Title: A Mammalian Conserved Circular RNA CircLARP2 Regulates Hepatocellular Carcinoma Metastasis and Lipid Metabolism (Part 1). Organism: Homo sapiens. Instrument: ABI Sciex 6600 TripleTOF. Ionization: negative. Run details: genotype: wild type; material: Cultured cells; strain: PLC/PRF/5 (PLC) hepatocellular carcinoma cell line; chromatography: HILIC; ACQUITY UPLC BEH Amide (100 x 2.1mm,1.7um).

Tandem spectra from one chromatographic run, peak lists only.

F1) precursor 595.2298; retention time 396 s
-----
(100.039,11)
(134.041,11)
(148.044,11)
(154.066,85)
(155.061,11)
(197.093,54)
(241.164,11)
(328.038,11)
(387.081,11)
(418.183,100)
(419.161,11)
(440.159,22)
(543.246,11)
(543.295,43)
(573.282,43)
(574.295,32)
-----

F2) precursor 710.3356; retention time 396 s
-----
(111.022,33)
(119.029,33)
(154.071,33)
(176.041,33)
(224.137,33)
(286.999,33)
(323.018,33)
(486.055,33)
(489.202,33)
(590.033,33)
(611.037,100)
(611.228,33)
(611.360,33)
(680.325,33)
(680.369,33)
(692.318,33)
(708.135,33)
-----

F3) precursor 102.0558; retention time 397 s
-----
(61.990,100)
-----

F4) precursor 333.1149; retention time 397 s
-----
(78.961,65)
(96.967,4)
(128.032,4)
(152.997,8)
(154.060,12)
(155.061,12)
(155.072,4)
(156.064,8)
(168.026,4)
(169.075,4)
(171.006,100)
(188.939,4)
-----

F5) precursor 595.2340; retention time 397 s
-----
(96.008,40)
(127.050,20)
(154.066,100)
(179.044,80)
(197.049,20)
(197.089,20)
(202.069,40)
(214.044,20)
(224.063,40)
(299.083,40)
(300.090,20)
(307.087,20)
(325.105,20)
(402.049,20)
(418.174,20)
(428.199,20)
(440.162,20)
(445.143,20)
-----

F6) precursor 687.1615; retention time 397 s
-----
(154.059,15)
(169.024,58)
(169.037,15)
(203.007,15)
(209.009,29)
(399.155,29)
(399.164,15)
(401.168,15)
(418.160,15)
(431.132,15)
(433.141,73)
(465.118,29)
(467.142,29)
(477.125,15)
(511.110,15)
(609.176,80)
(643.156,29)
(687.152,100)
-----

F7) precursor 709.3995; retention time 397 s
-----
(169.020,50)
(230.975,50)
(268.136,50)
(363.197,50)
(379.032,50)
(401.010,100)
(411.905,50)
(433.144,50)
(437.251,50)
(467.136,50)
(472.236,50)
(489.214,50)
(511.125,50)
(599.322,50)
(609.187,50)
(631.133,50)
(679.343,100)
(707.186,100)
-----

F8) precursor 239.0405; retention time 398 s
-----
(58.028,12)
(59.018,35)
(61.989,8)
(71.016,16)
(73.030,4)
(79.012,4)
(81.045,8)
(85.028,4)
(87.013,12)
(88.039,100)
(93.043,4)
(99.007,4)
(110.075,8)
(113.022,4)
(117.018,4)
(125.024,4)
(154.062,16)
(207.041,8)
-----

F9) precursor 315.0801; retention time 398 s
-----
(100.040,3)
(102.057,38)
(128.033,36)
(146.045,100)
(168.028,38)
-----

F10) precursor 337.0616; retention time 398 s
-----
(102.055,43)
(128.037,34)
(146.050,100)
(168.026,21)
(319.035,4)
-----

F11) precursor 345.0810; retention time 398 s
-----
(88.039,11)
(102.053,11)
(110.069,5)
(112.042,5)
(128.033,16)
(136.048,5)
(137.039,5)
(146.040,27)
(154.059,100)
(155.081,5)
(158.041,5)
(168.024,11)
(172.142,5)
(176.046,5)
(198.128,5)
(215.153,5)
(216.134,11)
(225.977,5)
-----

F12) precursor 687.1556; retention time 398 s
-----
(102.052,12)
(128.037,25)
(143.043,12)
(146.049,62)
(169.026,62)
(170.027,25)
(203.007,12)
(209.009,25)
(359.043,37)
(399.169,37)
(431.135,25)
(433.153,100)
(465.118,25)
(467.136,37)
(511.122,37)
(609.176,70)
(610.155,25)
(643.178,25)
-----

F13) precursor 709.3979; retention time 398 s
-----
(209.001,1)
(285.048,1)
(318.112,1)
(353.159,1)
(388.933,1)
(399.147,1)
(416.031,1)
(433.165,3)
(437.251,1)
(489.205,1)
(509.101,1)
(609.169,1)
(631.175,3)
(679.354,2)
(679.384,3)
(680.329,2)
(707.141,2)
(709.388,100)
-----

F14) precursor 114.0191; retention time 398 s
-----
(42.000,100)
-----

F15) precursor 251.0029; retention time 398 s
-----
(43.000,13)
(66.032,7)
(79.958,7)
(81.045,7)
(85.033,20)
(93.045,7)
(101.001,7)
(101.028,7)
(108.048,7)
(110.075,13)
(111.013,7)
(111.026,7)
(120.974,7)
(128.032,7)
(129.021,53)
(144.999,7)
(155.014,20)
(188.989,100)
-----

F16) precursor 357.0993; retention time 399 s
-----
(59.013,33)
(78.955,33)
(85.029,33)
(89.023,33)
(102.049,33)
(114.019,67)
(115.052,67)
(119.035,33)
(128.038,100)
(144.067,33)
(146.045,100)
(154.018,33)
(154.036,67)
(154.062,33)
(166.054,67)
(170.054,100)
(188.059,67)
(210.040,100)
-----

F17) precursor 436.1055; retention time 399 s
-----
(74.026,5)
(87.010,51)
(89.027,5)
(100.038,15)
(101.020,5)
(111.005,5)
(128.033,5)
(129.016,15)
(129.034,5)
(146.042,20)
(155.087,5)
(168.017,5)
(168.030,10)
(179.085,10)
(197.094,100)
(256.053,20)
(267.069,15)
(267.085,10)
-----

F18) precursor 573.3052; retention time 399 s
-----
(128.032,10)
(146.049,50)
(148.042,10)
(174.037,10)
(205.066,10)
(241.164,10)
(359.040,50)
(359.064,20)
(404.162,10)
(499.282,10)
(528.094,10)
(528.298,10)
(530.260,10)
(543.285,100)
(544.304,10)
(555.258,10)
(573.299,78)
-----

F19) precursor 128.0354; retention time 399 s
-----
(82.033,50)
(128.038,100)
-----

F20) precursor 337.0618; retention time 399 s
-----
(102.053,34)
(128.033,39)
(146.045,100)
(168.033,8)
-----

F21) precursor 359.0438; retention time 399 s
-----
(88.042,4)
(100.040,6)
(102.056,4)
(128.038,7)
(130.053,4)
(134.060,6)
(146.045,18)
(168.026,100)
(174.037,7)
(180.068,4)
(211.084,6)
(272.087,15)
(359.043,33)
-----

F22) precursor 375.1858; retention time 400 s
-----
(58.025,6)
(58.033,6)
(84.011,19)
(100.039,25)
(126.021,36)
(145.101,52)
(155.047,25)
(158.124,12)
(167.049,12)
(168.024,60)
(184.004,19)
(184.109,25)
(202.115,25)
(215.149,71)
(257.156,12)
(301.155,100)
(313.149,19)
(331.160,19)
-----

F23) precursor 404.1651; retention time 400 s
-----
(40.017,20)
(59.015,80)
(83.016,20)
(88.038,20)
(89.023,40)
(100.039,80)
(101.024,60)
(102.056,20)
(119.030,20)
(119.036,20)
(128.035,40)
(168.026,20)
(179.048,20)
(183.077,100)
(184.072,20)
(196.013,20)
(197.033,20)
(211.078,20)
-----

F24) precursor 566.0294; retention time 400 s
-----
(100.038,9)
(168.028,9)
(183.079,17)
(331.147,9)
(353.013,9)
(359.048,100)
(375.021,43)
(375.171,9)
(381.004,9)
(381.034,9)
(381.089,9)
(566.028,35)
-----

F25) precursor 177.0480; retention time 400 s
-----
(58.033,8)
(71.016,6)
(88.041,100)
-----

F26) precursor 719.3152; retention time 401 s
-----
(114.055,11)
(115.046,6)
(115.052,11)
(130.051,6)
(132.036,6)
(145.062,11)
(146.045,11)
(174.039,11)
(184.105,6)
(231.058,11)
(312.203,11)
(337.054,6)
(398.201,6)
(428.210,17)
(550.033,6)
(550.069,11)
(675.306,11)
(719.310,100)
-----

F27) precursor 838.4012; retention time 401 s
-----
(174.040,7)
(428.198,7)
(719.250,7)
(719.299,15)
(719.321,15)
(720.313,7)
(835.712,7)
(838.391,100)
-----

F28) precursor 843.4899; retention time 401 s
-----
(415.028,3)
(426.267,6)
(444.064,3)
(838.358,3)
(838.387,6)
(838.477,3)
(843.480,100)
-----

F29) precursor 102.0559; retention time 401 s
-----
(102.057,100)
-----

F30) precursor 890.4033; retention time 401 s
-----
(214.077,33)
(435.155,67)
(435.181,100)
-----

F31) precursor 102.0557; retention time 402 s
-----
(42.003,100)
-----

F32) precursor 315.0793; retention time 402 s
-----
(102.059,36)
(128.035,30)
(146.043,100)
(168.024,39)
-----

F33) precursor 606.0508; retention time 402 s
-----
(115.005,5)
(174.042,25)
(195.087,5)
(201.093,5)
(387.031,10)
(387.050,20)
(390.980,5)
(408.992,5)
(409.012,10)
(410.019,5)
(415.028,56)
(416.016,5)
(431.003,25)
(431.032,5)
(450.951,5)
(561.237,15)
(562.203,5)
(606.048,100)
-----

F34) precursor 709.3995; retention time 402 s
-----
(174.037,33)
(387.025,33)
(392.398,33)
(401.959,33)
(413.738,33)
(415.033,100)
(437.250,33)
(437.262,67)
(516.990,33)
(535.000,67)
(590.267,33)
(602.318,33)
(606.286,67)
(606.314,100)
(650.023,67)
(679.368,67)
(679.386,67)
(691.386,67)
-----

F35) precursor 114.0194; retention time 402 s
-----
(71.016,100)
-----

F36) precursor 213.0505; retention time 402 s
-----
(41.999,100)
(73.041,33)
-----

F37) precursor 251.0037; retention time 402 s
-----
(43.000,10)
(43.003,14)
(76.975,3)
(79.957,3)
(85.029,14)
(88.042,3)
(101.022,7)
(115.053,7)
(117.006,3)
(117.056,3)
(120.974,7)
(129.021,22)
(138.990,7)
(155.021,14)
(188.987,100)
(189.987,7)
(232.995,10)
(233.162,7)
-----

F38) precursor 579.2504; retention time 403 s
-----
(101.018,6)
(101.075,6)
(116.069,62)
(116.076,12)
(170.094,6)
(174.037,12)
(178.056,6)
(196.070,18)
(213.089,12)
(214.081,24)
(241.011,6)
(313.144,39)
(314.145,6)
(316.103,6)
(388.058,12)
(435.167,18)
(435.182,12)
(579.242,100)
-----

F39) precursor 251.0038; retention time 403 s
-----
(43.001,11)
(76.972,3)
(85.030,3)
(101.025,4)
(129.024,18)
(138.987,4)
(155.014,17)
(160.980,4)
(188.985,100)
-----

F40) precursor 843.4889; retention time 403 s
-----
(115.047,1)
(187.062,1)
(231.056,2)
(253.042,1)
(275.092,1)
(401.134,1)
(426.258,3)
(426.282,2)
(444.050,1)
(472.044,1)
(523.268,1)
(527.959,2)
(577.225,1)
(622.195,1)
(622.216,1)
(799.280,1)
(840.830,3)
(843.477,100)
-----

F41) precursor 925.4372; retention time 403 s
-----
(146.042,1)
(511.513,1)
(544.028,1)
(741.085,2)
(843.472,5)
(844.236,1)
(844.407,1)
(844.485,2)
(844.497,1)
(850.396,1)
(865.467,1)
(866.042,1)
(895.410,1)
(922.475,1)
(922.552,2)
(925.431,100)
-----

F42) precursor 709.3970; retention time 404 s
-----
(154.060,100)
(174.035,100)
(273.101,100)
(311.109,100)
(405.160,100)
(679.361,100)
(679.391,100)
-----

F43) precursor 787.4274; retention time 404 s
-----
(346.052,22)
(347.054,6)
(359.027,6)
(402.999,6)
(405.013,6)
(405.160,11)
(437.086,48)
(438.068,6)
(438.097,6)
(439.092,11)
(517.057,6)
(545.045,6)
(611.325,6)
(644.061,6)
(757.408,11)
(757.427,6)
(769.408,6)
(784.141,100)
-----

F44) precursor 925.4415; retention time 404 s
-----
(447.996,2)
(490.007,5)
(490.554,1)
(516.997,1)
(534.127,1)
(550.013,1)
(550.042,3)
(669.985,1)
(741.078,1)
(806.055,1)
(806.091,2)
(806.115,3)
(806.418,1)
(865.450,2)
(922.475,1)
(922.534,1)
(925.430,100)
-----

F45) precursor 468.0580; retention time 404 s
-----
(88.038,33)
(115.049,33)
(145.057,67)
(146.045,100)
(146.054,33)
(243.055,33)
(261.075,100)
(261.084,33)
(405.163,33)
(438.027,33)
(438.047,33)
(458.195,100)
-----

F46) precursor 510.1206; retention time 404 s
-----
(78.957,6)
(96.965,13)
(214.079,6)
(243.027,46)
(243.044,6)
(346.065,31)
(422.166,13)
(436.161,6)
(466.195,13)
(510.125,100)
-----

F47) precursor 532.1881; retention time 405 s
-----
(101.021,5)
(102.057,5)
(128.040,9)
(146.047,100)
(241.020,5)
(243.024,5)
(445.208,5)
(510.103,9)
(510.122,9)
-----

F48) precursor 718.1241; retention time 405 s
-----
(146.052,23)
(337.062,23)
(497.237,12)
(550.062,23)
(686.084,23)
(686.098,23)
(686.109,23)
(718.127,100)
-----

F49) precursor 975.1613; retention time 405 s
-----
(447.996,16)
(490.001,63)
(490.019,31)
(490.032,16)
(511.983,31)
(550.029,47)
(768.076,16)
(806.107,31)
(806.131,63)
(807.148,16)
(828.052,16)
(828.113,100)
(829.080,16)
(975.152,31)
-----

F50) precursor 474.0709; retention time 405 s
-----
(132.026,9)
(145.055,9)
(146.047,18)
(146.059,9)
(188.067,9)
(253.038,18)
(253.044,9)
(261.073,18)
(323.026,9)
(345.021,57)
(383.039,9)
(430.225,9)
(444.065,100)
(444.228,9)
(445.060,9)
(474.064,27)
-----

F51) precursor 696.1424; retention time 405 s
-----
(145.059,4)
(346.052,8)
(349.081,4)
(407.991,4)
(429.040,4)
(444.041,4)
(540.028,4)
(540.048,4)
(664.110,16)
(665.121,8)
(666.321,8)
(696.139,100)
-----

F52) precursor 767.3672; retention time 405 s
-----
(537.263,1)
(664.117,1)
(692.337,1)
(696.128,4)
(696.313,1)
(696.343,1)
(737.330,2)
(749.371,2)
(767.364,100)
-----

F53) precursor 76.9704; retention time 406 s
-----
(59.970,100)
(76.968,67)
-----

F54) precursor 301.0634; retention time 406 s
-----
(71.012,3)
(78.962,10)
(88.043,26)
(100.041,3)
(102.049,7)
(102.058,17)
(109.041,3)
(114.029,7)
(115.010,17)
(128.032,17)
(132.033,100)
(137.034,3)
(146.045,41)
(154.012,3)
(154.053,3)
(158.121,3)
(171.006,7)
(171.047,3)
-----

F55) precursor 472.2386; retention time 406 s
-----
(114.053,9)
(115.055,22)
(127.056,9)
(128.032,9)
(145.062,100)
(184.109,9)
(239.154,13)
(242.147,9)
(269.156,9)
(269.175,9)
(283.144,9)
(313.147,22)
(354.211,13)
(398.204,13)
(410.208,13)
(428.208,63)
(442.213,9)
(472.243,86)
-----

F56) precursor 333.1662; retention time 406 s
-----
(78.958,75)
(99.007,25)
(100.035,25)
(116.019,25)
(120.966,25)
(129.018,50)
(132.029,25)
(146.045,50)
(146.101,50)
(147.028,50)
(147.102,75)
(153.000,100)
(154.065,75)
(168.030,25)
(171.006,50)
(173.033,50)
(204.119,25)
(241.018,50)
-----

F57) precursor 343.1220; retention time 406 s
-----
(59.011,33)
(88.043,33)
(89.024,67)
(115.002,33)
(128.035,67)
(129.015,33)
(146.047,33)
(152.996,33)
(173.022,67)
(174.042,100)
(181.069,67)
(216.150,33)
(235.030,33)
(253.042,67)
(303.148,33)
(333.057,67)
-----

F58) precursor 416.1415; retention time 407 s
-----
(115.001,50)
(115.052,50)
(128.035,50)
(145.094,50)
(146.042,50)
(187.072,50)
(202.113,50)
(261.087,100)
(301.154,100)
(313.132,50)
(313.154,50)
(331.155,50)
(359.029,50)
-----

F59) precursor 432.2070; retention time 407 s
-----
(87.057,12)
(113.031,12)
(115.052,24)
(142.065,12)
(145.059,12)
(145.092,12)
(155.058,12)
(158.138,12)
(173.058,12)
(200.128,12)
(202.115,24)
(212.059,12)
(215.147,12)
(301.154,35)
(358.178,100)
(370.166,24)
(388.177,59)
(432.206,24)
-----

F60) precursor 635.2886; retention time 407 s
-----
(282.043,10)
(299.093,10)
(335.078,10)
(490.252,20)
(503.126,49)
(516.224,10)
(605.270,10)
(617.245,10)
(635.283,100)
-----

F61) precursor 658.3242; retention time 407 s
-----
(355.184,12)
(490.262,12)
(542.322,12)
(543.304,25)
(614.274,12)
(635.283,12)
(658.332,100)
-----

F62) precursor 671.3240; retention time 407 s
-----
(100.040,67)
(119.032,67)
(154.058,33)
(252.160,33)
(406.235,33)
(450.227,67)
(450.245,33)
(535.986,33)
(536.025,33)
(543.288,33)
(588.961,33)
(627.354,33)
(658.292,33)
(658.336,100)
(669.178,33)
-----

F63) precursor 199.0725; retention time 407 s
-----
(42.999,33)
(76.968,100)
(76.976,33)
(78.956,100)
(96.968,67)
(99.929,33)
(116.933,67)
-----

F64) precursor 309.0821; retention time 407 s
-----
(88.039,11)
(93.045,14)
(115.002,4)
(128.033,4)
(132.031,27)
(136.046,4)
(137.034,11)
(146.052,4)
(154.062,100)
-----

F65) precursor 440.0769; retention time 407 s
-----
(78.960,58)
(116.073,14)
(143.043,7)
(152.995,35)
(171.004,100)
(173.104,7)
(186.080,35)
(242.265,7)
(243.027,21)
(264.056,14)
(335.073,35)
(359.032,7)
(396.157,14)
-----

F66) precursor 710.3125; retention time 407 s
-----
(268.126,25)
(346.065,25)
(489.211,100)
(664.052,25)
(664.095,75)
-----

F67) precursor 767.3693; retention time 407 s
-----
(431.409,1)
(489.214,1)
(524.236,1)
(573.029,1)
(664.084,1)
(692.329,2)
(707.952,1)
(708.082,1)
(710.305,2)
(710.331,2)
(710.365,2)
(710.391,3)
(737.337,4)
(737.372,2)
(749.324,1)
(749.351,2)
(749.390,1)
(767.363,100)
-----

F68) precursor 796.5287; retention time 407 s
-----
(471.284,9)
(664.099,9)
(710.391,9)
(749.332,9)
(752.493,9)
(767.379,83)
(768.310,9)
(768.337,9)
(768.372,18)
(796.525,100)
-----

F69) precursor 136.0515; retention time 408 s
-----
(75.010,100)
-----

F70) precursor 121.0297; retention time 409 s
-----
(59.014,100)
(61.022,100)
(92.028,50)
(121.027,50)
-----

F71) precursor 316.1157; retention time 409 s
-----
(59.015,67)
(67.028,33)
(78.963,67)
(82.032,33)
(96.970,33)
(110.038,100)
(111.042,33)
(127.048,67)
(128.032,33)
(129.018,67)
(134.050,100)
(145.057,33)
(146.045,67)
(147.040,33)
(154.062,33)
(168.033,33)
(168.048,33)
(211.006,67)
-----

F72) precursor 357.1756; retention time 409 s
-----
(74.025,33)
(78.956,33)
(113.022,33)
(115.052,100)
(119.048,33)
(141.067,100)
(152.995,100)
(154.050,33)
(171.010,100)
(188.931,33)
(238.119,67)
(241.005,100)
(252.086,33)
(269.151,33)
(313.127,33)
(313.154,33)
-----

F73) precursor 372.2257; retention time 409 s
-----
(61.986,50)
(78.960,100)
(87.053,50)
(127.050,100)
(145.099,100)
(154.065,100)
(158.130,50)
(168.024,50)
(195.048,100)
(202.119,100)
(226.140,50)
(238.114,50)
(241.125,50)
(257.156,50)
-----

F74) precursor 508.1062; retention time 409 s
-----
(78.960,50)
(96.970,50)
(145.059,25)
(150.980,25)
(158.091,25)
(171.001,25)
(184.071,25)
(202.117,25)
(346.044,100)
(346.070,75)
(347.041,25)
(353.029,25)
(360.989,25)
(387.145,25)
(388.055,75)
(400.068,25)
(418.077,25)
(448.071,100)
-----
